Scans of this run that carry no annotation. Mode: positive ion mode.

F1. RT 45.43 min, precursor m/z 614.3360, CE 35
peak_mz,I
250.2471,3
265.1792,4
268.1899,16
283.1924,5
284.3051,3
286.0319,14
335.1946,4
385.2538,7
398.4751,7
414.2371,19
432.2404,16
434.3890,9
435.1136,5
450.2645,100
451.4373,5
461.5215,4
468.4192,25
470.3210,8
497.2955,6
513.1761,4
523.3934,11
528.1761,6
551.3103,4
569.6762,9
570.5734,11
578.3600,8
583.0821,23
596.1788,71

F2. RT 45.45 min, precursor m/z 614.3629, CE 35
peak_mz,I
198.7691,4
268.1478,45
273.0023,6
307.1851,10
351.3512,8
362.2724,9
381.3163,7
392.0204,11
417.4695,37
424.5114,26
431.9807,38
434.3911,12
437.2221,16
450.2385,96
455.5563,12
469.5232,5
533.6901,15
535.3461,14
536.3611,7
551.6564,12
567.5421,8
570.5198,11
595.4201,18
596.4004,100

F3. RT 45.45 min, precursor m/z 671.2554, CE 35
peak_mz,I
335.1831,92
349.3641,27
487.9538,66
534.6663,48
635.2886,100
652.2132,28
653.8334,27

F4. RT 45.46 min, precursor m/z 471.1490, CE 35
peak_mz,I
164.9702,15
184.1003,16
205.0454,24
223.1035,69
245.0261,17
257.2005,11
284.3106,13
289.1345,19
305.0410,13
309.2153,74
319.2819,14
325.3054,21
327.1602,16
337.1723,19
350.9786,19
355.1523,33
373.1321,12
384.3635,12
385.2517,39
399.4875,13
411.1599,21
425.3774,11
427.2750,66
432.7610,22
435.1291,28
439.2343,23
452.7009,42
453.3177,100

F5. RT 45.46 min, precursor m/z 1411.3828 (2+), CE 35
peak_mz,I
551.3774,24
700.9735,39
1179.0728,100
1279.9587,47

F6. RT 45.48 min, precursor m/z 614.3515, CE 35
peak_mz,I
226.0756,7
227.0504,4
250.1876,5
268.1144,48
273.3255,24
286.1635,38
290.9816,8
333.1351,5
354.2247,5
389.0269,3
414.2536,25
431.4630,5
432.1863,42
434.7438,10
450.3134,100
533.3802,5
534.5768,5
570.4410,7
571.3962,5
577.6214,2
585.2531,11
586.5115,15
587.4628,7
595.2153,10
596.2958,56
597.5594,18
599.9874,5

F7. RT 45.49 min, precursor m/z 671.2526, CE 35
peak_mz,I
400.1269,29
487.5437,38
509.2953,19
566.7184,32
639.3752,75
653.5154,100

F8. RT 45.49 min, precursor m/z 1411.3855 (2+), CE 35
peak_mz,I
1043.6666,19
1156.9856,5
1222.5383,10
1889.1246,100

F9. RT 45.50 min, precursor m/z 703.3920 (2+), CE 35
peak_mz,I
312.8696,8
323.3954,4
333.3374,5
341.3694,6
353.4485,7
460.3996,4
473.8803,5
484.9190,4
540.2063,4
549.1372,5
553.3234,5
570.6272,12
573.0699,13
603.1264,4
629.5078,7
645.2560,17
650.1240,50
658.9080,100
659.7541,17
685.4675,39
687.7001,4
818.4653,12
946.7053,28
952.4210,14
953.1861,15
1065.7096,10
1075.6886,9
1203.5835,8

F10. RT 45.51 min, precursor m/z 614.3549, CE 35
peak_mz,I
198.8470,22
245.2972,50
268.0787,61
273.0980,28
278.3414,7
286.3383,18
355.3669,34
432.2723,76
434.4022,43
443.4604,23
450.2526,100
461.2988,28
485.2704,18
495.4739,46
499.5404,26
505.2368,28
510.5272,9
521.3922,22
528.6732,10
549.4933,14
552.2872,8
567.3171,17
570.2506,33
571.6729,42
586.4714,15
587.4575,38
595.2523,77
596.3478,76

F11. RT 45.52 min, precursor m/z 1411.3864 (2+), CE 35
peak_mz,I
820.8224,100
1214.4171,35
1413.3182,27

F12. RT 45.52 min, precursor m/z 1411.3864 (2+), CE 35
peak_mz,I
824.4233,100

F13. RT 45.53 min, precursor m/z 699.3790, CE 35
peak_mz,I
253.2229,18
256.2498,8
265.1725,20
269.2378,15
273.3407,13
293.1936,10
361.1875,34
403.2988,13
405.3550,21
424.3555,11
434.9214,10
451.4451,13
503.8127,20
531.4554,12
537.5170,16
567.1964,100
569.1719,18
573.4318,50
619.4794,10
620.4308,14
624.4081,7
635.4941,13
638.8419,44
640.6446,16
655.3368,18
680.4012,16
681.1455,87

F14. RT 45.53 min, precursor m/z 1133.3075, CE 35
peak_mz,I
441.4136,8
495.2556,6
553.6133,21
580.1572,26
594.5107,9
672.1672,28
673.0164,11
675.3599,22
777.7269,9
806.2288,21
822.6874,16
825.3948,10
838.2760,14
850.8678,14
862.4773,12
863.3662,46
864.6168,9
966.5990,16
970.3407,24
1046.4598,9
1085.5906,7
1088.0848,16
1095.4109,100
1096.8318,16
1100.3840,20
1104.6292,42
1115.5112,8
1116.7529,31

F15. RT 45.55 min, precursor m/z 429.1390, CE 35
peak_mz,I
145.0605,4
149.1503,4
153.0266,3
163.0802,4
172.9819,25
181.0782,20
189.0647,12
205.1373,58
223.1544,31
247.0683,44
249.1465,5
263.0779,5
264.0560,3
265.0071,3
266.2081,3
267.2029,20
271.2254,5
289.1511,24
307.2501,3
349.3257,5
353.4033,3
357.2003,4
362.8053,4
375.2265,9
385.3165,7
393.0456,100
410.3922,29
411.1790,56

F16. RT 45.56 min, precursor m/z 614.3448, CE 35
peak_mz,I
250.1161,20
273.2738,26
275.2644,5
279.2114,21
287.3067,18
304.3043,5
309.1049,7
408.4091,14
432.3627,53
434.3922,52
435.2375,17
449.1707,5
450.1854,37
451.6770,9
461.3112,7
465.4789,7
466.4711,17
527.6348,4
542.5095,6
568.6102,15
569.3292,5
570.8517,9
572.1148,12
578.6439,7
592.3773,34
595.5681,51
596.4594,100
599.1490,5

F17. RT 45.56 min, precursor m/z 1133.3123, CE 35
peak_mz,I
405.0031,29
445.2151,28
505.1680,22
539.2279,48
552.3947,27
626.5485,55
633.1195,25
641.3902,22
764.3913,61
822.5037,33
844.6531,42
849.3619,45
882.9069,55
904.0869,67
966.4287,47
974.2496,43
984.1108,99
1001.2861,32
1022.3831,38
1044.6548,38
1050.4235,61
1060.4753,100
1062.0908,75
1080.2209,32
1085.9526,54
1088.9285,34
1104.7362,34
1111.6530,36

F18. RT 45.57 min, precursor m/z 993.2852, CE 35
peak_mz,I
565.7635,43
574.6426,33
744.3604,73
810.7194,100
861.3099,17

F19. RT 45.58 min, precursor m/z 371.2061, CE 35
peak_mz,I
130.0903,5
133.1068,6
174.9097,14
191.1936,47
209.2135,16
220.9547,29
243.0373,14
269.2017,22
292.2860,6
311.2795,22
313.0800,4
315.1749,8
317.2092,28
324.8438,18
326.3175,10
334.2069,12
335.1560,10
338.1610,38
339.1324,18
340.8987,100
341.9630,42
343.4077,15
345.2657,13
353.1226,88
354.2863,12
355.0493,15
356.3983,44

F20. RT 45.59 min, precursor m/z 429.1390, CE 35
peak_mz,I
172.9485,9
180.8083,10
193.1036,9
204.9048,81
220.8277,8
223.0692,15
247.1101,50
250.7193,11
265.1124,9
267.1840,42
271.1732,9
273.1934,7
289.3237,17
297.3244,10
307.0676,9
313.8423,15
338.6877,12
343.1822,8
367.4271,21
375.1416,20
383.1971,9
385.2907,33
392.7812,100
393.4474,32
401.3789,10
410.4927,93
411.3470,64
419.7737,10

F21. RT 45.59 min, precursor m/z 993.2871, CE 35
peak_mz,I
431.1756,11
446.4112,27
512.0710,16
560.8638,24
639.7124,19
706.0847,28
742.0637,46
758.6797,39
843.5082,27
877.3422,22
884.4761,12
901.9457,22
926.3243,24
949.3818,15
974.4197,100
975.2983,44

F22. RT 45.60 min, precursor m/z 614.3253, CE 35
peak_mz,I
231.1120,9
232.9473,4
268.1814,30
273.1566,31
286.2378,12
338.1299,4
343.1273,4
361.1269,7
370.3493,4
375.8058,7
379.3530,7
408.2523,27
414.0021,15
432.2703,39
434.3417,32
435.4252,6
437.1400,12
450.3198,100
456.4360,7
460.4700,9
552.3565,4
554.4080,10
569.2806,7
571.4138,5
578.4393,7
585.4605,10
596.0362,46
597.0078,42

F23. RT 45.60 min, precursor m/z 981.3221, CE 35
peak_mz,I
308.1779,18
540.7740,30
620.7765,100
647.7477,92
694.7787,48
714.4484,17
787.6595,79
790.0151,54
800.5114,35
847.3159,28
905.5042,97
962.1962,25
963.7971,26

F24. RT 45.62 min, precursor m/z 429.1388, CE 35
peak_mz,I
180.2194,6
189.1530,14
196.9784,6
216.2153,8
222.9931,30
226.1817,6
229.1183,6
271.1395,6
272.9044,8
278.2098,12
352.0320,13
357.2450,17
358.8620,8
365.4364,21
371.2837,12
374.9970,9
380.8936,7
383.2231,35
384.0370,9
385.4529,18
387.3938,6
392.6579,17
393.3651,14
401.3633,7
410.2407,10
411.2969,100
419.7040,13
420.4469,15

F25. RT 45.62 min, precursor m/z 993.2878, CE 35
peak_mz,I
309.2205,78
461.1846,49
583.9519,36
766.3881,18
796.5404,48
816.5460,26
845.6226,62
857.4821,46
873.7056,55
904.7445,100
949.8657,49
974.3109,24
974.9998,11
975.8284,35

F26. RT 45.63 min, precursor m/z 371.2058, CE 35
peak_mz,I
178.2258,11
189.0673,15
191.1010,19
209.0816,20
221.2314,14
240.8904,5
258.0536,17
275.1650,5
276.2791,7
277.2531,4
293.1687,23
299.2604,7
301.8361,7
311.0441,28
328.1829,9
339.1796,8
341.3232,31
344.2962,30
352.2286,100
353.2041,52
355.1504,18
357.3984,28

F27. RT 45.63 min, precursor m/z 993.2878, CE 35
peak_mz,I
385.0599,56
406.1620,77
412.0825,28
421.2271,31
450.4998,30
525.6790,89
552.7441,83
576.3455,74
580.2064,34
710.5161,36
726.8021,100
740.6249,27
742.8562,52
750.7172,27
768.6102,48
801.8079,27
811.8418,60
817.5089,64
824.9283,27
843.3602,54
885.1152,54
886.3879,56
910.3922,53
914.3762,29
917.5569,45
920.5106,27
937.1222,48
945.7355,43

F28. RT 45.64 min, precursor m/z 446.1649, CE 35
peak_mz,I
145.0607,2
147.1035,2
149.1129,2
153.0208,4
173.0861,12
181.0670,25
188.9731,6
193.1644,2
205.0870,63
223.0757,25
230.9665,3
247.1018,33
266.0405,1
271.1177,8
289.1531,17
307.3029,2
323.9730,2
357.1611,2
359.3045,1
375.0191,8
386.0830,1
393.0789,83
401.1388,2
410.9391,39
427.4409,4
428.2829,8
428.9550,100
431.2209,2

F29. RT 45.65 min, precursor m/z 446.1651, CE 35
peak_mz,I
145.1006,3
149.0680,2
153.1441,2
173.0783,18
181.0941,21
188.9677,9
205.0114,82
215.0709,1
223.1413,30
230.9354,3
247.1245,43
248.2248,2
271.0984,9
289.1193,23
307.1227,2
324.3828,2
374.9675,9
380.7332,1
392.9974,100
401.3005,1
402.2624,1
411.0349,48
416.1568,2
427.4068,2
428.3280,12
428.9484,89
436.0661,1
437.2927,2

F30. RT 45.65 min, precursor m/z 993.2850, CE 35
peak_mz,I
381.3165,64
491.3455,33
566.3152,35
583.2712,28
623.0825,32
650.3367,32
652.5651,31
672.5667,38
714.7707,27
764.4801,26
777.1316,28
785.8978,32
786.6930,69
810.7079,66
831.4805,78
832.6981,41
835.2339,85
865.8154,98
872.8673,31
885.1354,63
900.3872,32
928.6288,42
945.5942,27
949.5046,33
950.5255,53
951.1436,36
975.1602,96
976.5962,100

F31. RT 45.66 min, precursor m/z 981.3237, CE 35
peak_mz,I
537.1998,37
552.5205,22
557.1871,14
581.1664,23
607.0601,16
639.3702,16
642.8265,69
675.2288,24
707.7297,28
732.3986,18
777.1489,14
779.2972,26
788.6759,16
804.5547,58
805.5879,62
818.2588,67
819.3728,42
833.4663,22
834.5516,41
849.3932,36
851.5924,51
902.4075,73
918.4907,100
931.2179,26
934.6948,50
949.3043,50
951.6925,28
962.3356,98

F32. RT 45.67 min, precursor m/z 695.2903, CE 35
peak_mz,I
271.1551,33
301.2624,17
345.2997,9
385.4347,20
389.1733,12
416.7493,8
433.3086,11
443.0210,9
459.4081,11
475.3856,26
509.7317,10
514.5485,11
517.5693,14
519.4065,100
532.6601,8
538.0713,24
581.6119,11
615.2281,8
629.6123,16
633.7615,20
635.4277,13
644.2449,16
646.2859,38
651.3962,40
659.4583,49
676.5530,32
677.4124,88
679.9617,28

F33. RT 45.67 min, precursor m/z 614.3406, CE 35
peak_mz,I
206.0928,7
267.9143,44
273.1565,61
286.2553,10
291.2312,14
343.4254,8
408.2750,21
411.1014,8
432.2892,22
434.1336,77
437.3644,13
450.3347,100
451.3044,14
452.3113,9
454.7681,15
469.2966,10
493.8793,20
552.5698,9
569.6539,9
570.5113,8
571.4254,9
573.0684,9
583.3456,12
586.4944,9
591.1392,7
595.4276,14
596.4250,67
597.2143,8

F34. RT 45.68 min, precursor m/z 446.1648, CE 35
peak_mz,I
145.0253,2
149.1009,2
153.1234,2
173.1060,14
181.1010,18
189.0872,5
191.0594,1
193.1983,2
205.0415,54
223.0804,30
231.0709,2
247.0165,35
248.1257,1
248.9920,1
266.0765,1
271.1903,5
289.1890,20
307.0129,1
324.1726,1
357.1047,2
375.1979,7
392.4799,10
393.1637,78
410.9393,38
427.2464,2
428.8958,100

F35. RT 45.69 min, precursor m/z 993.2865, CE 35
peak_mz,I
389.2169,20
490.1591,18
501.0931,20
558.7515,39
642.8868,19
707.2658,30
741.5665,21
766.3047,35
786.4465,24
811.1105,32
813.5771,23
821.0784,28
827.3143,28
830.2787,24
850.0372,22
895.1091,25
903.8749,76
907.2089,56
915.5804,22
928.6068,58
936.3313,17
937.7219,16
944.1072,36
950.4713,60
957.5272,47
974.5552,42
975.3015,34
976.3672,100

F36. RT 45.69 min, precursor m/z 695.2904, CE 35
peak_mz,I
271.1422,81
321.0763,14
329.2384,10
333.1854,9
343.2066,25
475.3768,26
494.3503,10
497.0975,11
508.2905,11
510.2445,14
519.1848,100
519.8002,14
530.0699,17
532.1373,10
538.2296,21
556.3047,16
562.2498,23
570.0004,13
605.1226,12
609.1575,13
634.2796,14
645.3885,16
649.6349,14
651.2863,54
659.4016,14
667.2372,12
676.4799,17
677.3066,82

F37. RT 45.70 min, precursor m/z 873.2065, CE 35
peak_mz,I
287.1216,73
311.1102,15
328.9374,13
371.1646,7
425.1850,8
445.2348,6
449.2731,6
535.0942,100
577.2820,24
591.4595,7
607.1345,28
624.8985,32
625.5120,16
648.8013,11
686.2191,8
696.4017,8
702.8614,8
710.2928,13
711.2106,23
715.2369,6
733.3925,7
782.1446,20
790.0601,13
818.0076,7
828.9551,24
840.8418,7
854.3885,23
855.3229,27

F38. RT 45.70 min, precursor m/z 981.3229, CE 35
peak_mz,I
291.9570,22
580.1636,19
586.4374,18
656.3728,46
657.6469,27
684.0233,20
724.5549,20
731.7631,13
738.6382,14
782.7570,13
788.6680,53
789.3999,14
800.3983,64
804.4604,33
819.4353,29
830.1545,22
849.2279,55
858.1327,32
859.3735,16
872.4235,25
914.1089,19
918.6124,32
920.5223,18
926.0408,45
944.6268,48
949.5212,16
962.1755,100
963.4819,94

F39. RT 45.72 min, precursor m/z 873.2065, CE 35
peak_mz,I
287.1407,41
315.2276,5
317.2409,10
329.1628,24
339.1188,13
371.2061,4
395.3132,13
413.3081,4
425.1062,9
530.0635,5
535.1539,100
555.5447,4
559.1860,14
577.1346,15
589.5285,5
607.1288,18
625.1988,18
657.1275,5
673.9921,5
709.4055,5
710.2250,15
711.1550,19
790.1059,5
828.0474,7
828.6876,9
837.1360,6
854.3443,17
855.2469,19

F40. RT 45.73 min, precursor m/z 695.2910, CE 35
peak_mz,I
269.0100,10
271.0733,43
312.2640,8
344.1696,10
389.2185,7
437.3633,9
442.2607,12
445.3411,8
457.3105,13
471.3193,14
475.2352,20
487.3668,11
501.5278,10
519.2417,100
600.6357,7
609.2958,15
632.5943,12
633.4047,9
645.4380,17
648.6096,8
651.2891,36
659.2455,39
662.4167,22
663.4182,22
676.3360,38
677.5004,67
678.6649,7
679.4261,8

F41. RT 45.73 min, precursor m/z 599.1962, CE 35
peak_mz,I
239.0924,22
283.1440,25
320.3928,9
324.0298,10
325.1589,14
350.9895,30
368.3997,11
402.1164,10
405.3770,10
407.4356,9
416.3260,14
418.1065,9
423.0944,21
434.3480,13
436.3972,32
451.0164,16
470.3549,15
492.2038,9
501.3808,13
526.5286,11
544.4465,13
555.4616,25
569.7679,24
571.3602,14
580.2939,17
581.3273,100
583.6222,9
584.3928,11

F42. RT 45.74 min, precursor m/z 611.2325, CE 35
peak_mz,I
313.3378,17
339.2427,12
341.3266,36
382.4643,22
399.2660,21
418.3710,21
434.2181,20
435.2865,26
446.9125,18
448.4890,13
449.1376,23
455.2069,27
457.0705,30
458.1832,25
471.4349,19
479.2496,17
524.5174,42
531.4887,22
538.9456,18
549.9246,23
550.6154,12
551.2645,20
566.7479,20
574.7895,12
583.5764,19
592.4802,100
596.3246,26
601.9123,20

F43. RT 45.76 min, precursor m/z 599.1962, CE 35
peak_mz,I
241.1072,12
264.9974,17
273.1496,11
283.2857,17
351.0176,22
400.3986,10
412.2946,13
423.4033,18
428.0056,17
434.1858,10
436.0679,30
437.1010,14
464.3562,9
482.3439,17
495.2119,10
515.0374,13
523.0839,12
524.3991,9
541.9623,15
553.4272,9
555.4279,29
562.5092,10
564.3882,10
570.3286,9
571.5366,17
580.3223,83
581.3719,100
583.3967,11

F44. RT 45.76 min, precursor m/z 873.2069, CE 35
peak_mz,I
287.1664,36
311.0616,8
329.2102,18
339.0803,16
395.2458,15
413.1073,10
425.0727,9
468.5023,6
517.1358,7
535.1611,100
550.9324,5
558.7324,6
559.5198,7
577.1313,9
607.1758,13
625.1525,35
648.7935,6
679.0964,7
696.7672,6
697.4144,6
709.3448,10
710.3367,16
711.2950,16
773.1968,6
790.1338,8
836.8857,12
851.5816,5
855.2094,47

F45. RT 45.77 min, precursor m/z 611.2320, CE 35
peak_mz,I
237.1888,11
318.2454,10
319.1093,17
323.1438,15
325.1818,21
381.3106,14
404.1210,35
417.4026,12
418.7767,13
431.4833,13
435.2693,100
454.9373,18
458.3853,11
478.0514,27
490.9958,11
500.1459,13
508.4787,17
531.6008,33
536.3788,20
562.2580,22
565.8510,19
566.5352,21
567.3259,17
574.3732,20
575.3172,18
582.6800,12
592.3984,82
593.2983,92

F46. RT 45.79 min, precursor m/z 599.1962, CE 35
peak_mz,I
270.9186,12
283.1709,5
286.8129,6
325.2791,4
350.9672,49
393.2644,5
399.1740,4
401.2229,4
406.3748,4
417.2363,7
423.2988,9
434.4142,19
436.1255,9
444.3099,5
449.4022,6
451.4858,5
508.9803,4
512.9922,18
519.1442,15
527.3258,11
539.3254,12
555.2964,22
569.3036,8
570.3403,5
571.3412,5
580.2657,11
581.3686,100
582.2191,10

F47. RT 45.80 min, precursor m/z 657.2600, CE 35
peak_mz,I
204.0070,7
283.1414,36
285.0751,8
429.4338,9
437.0973,14
465.2292,8
492.2659,9
493.5150,11
494.6049,16
495.2202,12
506.3854,22
509.2863,8
515.7417,8
518.8926,13
533.0883,10
546.4921,7
553.3594,8
564.9116,23
569.7458,16
596.9246,10
597.5355,13
609.2592,9
611.3661,29
613.1301,16
625.4850,27
629.4826,20
638.5169,25
639.3381,100

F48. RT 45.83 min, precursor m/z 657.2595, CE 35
peak_mz,I
213.1196,12
271.1956,27
283.1717,46
313.3766,22
337.0583,13
355.3773,40
356.1281,13
414.9459,11
451.1169,19
453.2220,12
465.1557,17
473.2386,21
474.4258,12
480.3723,23
481.5160,93
492.1232,48
493.1139,21
522.7907,31
528.4243,13
581.5091,14
594.0677,29
601.8561,17
612.2307,33
625.4778,57
629.3616,26
635.3522,24
638.8381,84
639.6066,100

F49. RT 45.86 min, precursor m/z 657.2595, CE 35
peak_mz,I
282.9652,33
288.3478,15
295.0721,11
297.3042,21
344.2817,10
349.3149,13
359.3561,9
386.9845,11
438.0254,15
456.5457,16
481.2000,100
483.4405,22
484.4756,10
489.1118,11
495.6585,19
504.1500,13
544.3408,9
571.1123,14
577.8382,10
583.3774,31
599.7828,21
611.2100,20
613.6403,53
621.1042,11
625.3168,37
629.1484,17
638.7443,52
639.5040,75

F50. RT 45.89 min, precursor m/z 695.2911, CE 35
peak_mz,I
271.2053,20
343.6553,13
344.3338,13
448.0258,17
475.2294,15
476.4900,28
515.4922,15
516.4758,24
519.3748,41
520.3582,76
534.4777,15
538.3263,35
566.4962,12
591.4266,13
605.8876,14
609.2193,24
610.1270,15
619.1561,15
620.6810,14
636.1494,21
650.1383,17
652.2591,78
659.2856,64
660.3090,71
663.4807,39
664.2994,45
677.3426,52
678.3873,100

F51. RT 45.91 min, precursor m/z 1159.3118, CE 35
peak_mz,I
594.9846,7
647.0981,13
677.3091,20
817.2932,8
893.1954,11
947.5439,20
994.5642,6
1006.6572,11
1026.7605,23
1048.6385,7
1065.6904,26
1068.1321,100
1081.2454,25
1114.3179,6
1121.3356,31
1141.5017,34
1144.7546,91

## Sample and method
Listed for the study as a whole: Petroselinum crispum, blank sample
Instrument: LTQ-FT (Thermo Fisher Scientific)
Sample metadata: organism: Petroselinum crispum; treatment: cultivation shelf grown; tissue: shoot
Title: LC-MS analysis of parsley
